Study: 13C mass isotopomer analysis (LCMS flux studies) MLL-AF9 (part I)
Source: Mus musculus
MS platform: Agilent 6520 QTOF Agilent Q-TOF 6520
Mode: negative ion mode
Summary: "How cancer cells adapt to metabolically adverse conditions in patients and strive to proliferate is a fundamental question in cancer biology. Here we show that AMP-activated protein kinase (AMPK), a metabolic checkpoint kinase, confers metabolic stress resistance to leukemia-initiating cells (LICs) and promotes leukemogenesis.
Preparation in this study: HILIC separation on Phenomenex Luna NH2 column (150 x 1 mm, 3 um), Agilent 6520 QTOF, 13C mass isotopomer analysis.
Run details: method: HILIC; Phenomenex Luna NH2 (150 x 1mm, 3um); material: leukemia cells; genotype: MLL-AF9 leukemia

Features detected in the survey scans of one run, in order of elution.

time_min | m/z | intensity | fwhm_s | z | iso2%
0.13 | 754.559 | 1.9e3 | 86 | 1 | -
0.27 | 331.100 | 1.6e3 | 29 | - | -
0.35 | 401.050 | 1.3e3 | 17 | - | -
0.37 | 824.625 | 1.2e3 | 14 | - | -
0.52 | 674.496 | 2.5e3 | 70 | - | -
0.52 | 836.625 | 1.2e3 | 57 | 1 | -
0.55 | 210.931 | 2.5e3 | 67 | - | -
0.57 | 833.623 | 1.2e3 | 62 | - | -
0.60 | 330.083 | 1.3e3 | 9 | - | -
0.67 | 171.138 | 1.8e3 | 80 | - | -
0.67 | 466.150 | 1.5e3 | 20 | - | -
0.70 | 666.300 | 1.4e3 | 59 | - | -
0.70 | 607.482 | 1.3e3 | 43 | - | -
0.73 | 581.075 | 1.7e3 | 62 | - | -
0.73 | 234.922 | 1.5e3 | 29 | - | -
0.77 | 667.594 | 1.5e3 | 53 | - | -
0.77 | 288.910 | 1.3e3 | 11 | - | -
0.77 | 756.579 | 1.3e3 | 14 | - | -
0.78 | 676.506 | 1.8e3 | 61 | - | -
0.80 | 465.148 | 3.9e3 | 7 | - | -
0.80 | 443.234 | 2.3e3 | 50 | - | -
0.80 | 860.634 | 1.2e3 | 79 | 1 | -
0.82 | 347.089 | 1.3e3 | 31 | - | -
0.85 | 834.622 | 2.4e3 | 50 | - | -
0.87 | 388.131 | 1.4e3 | 35 | - | -
0.87 | 824.628 | 1.2e3 | 58 | - | -
0.90 | 635.501 | 1.4e3 | 56 | - | -
0.92 | 600.233 | 1.3e3 | 52 | 1 | -
0.98 | 809.582 | 2.0e3 | 38 | - | -
1.02 | 466.149 | 2.0e3 | 6 | - | -
1.03 | 359.115 | 1.2e3 | 49 | - | -
1.08 | 730.559 | 1.6e3 | 10 | - | -
1.10 | 794.564 | 1.3e3 | 51 | - | -
1.12 | 672.617 | 1.4e3 | 19 | - | -
1.12 | 655.540 | 1.3e3 | 66 | - | -
1.15 | 289.060 | 2.0e3 | 10 | - | -
1.15 | 607.484 | 1.2e3 | 12 | - | -
1.18 | 274.053 | 2.2e3 | 5 | - | -
1.18 | 466.149 | 1.8e3 | 18 | - | -
1.20 | 311.166 | 1.2e3 | 41 | - | -
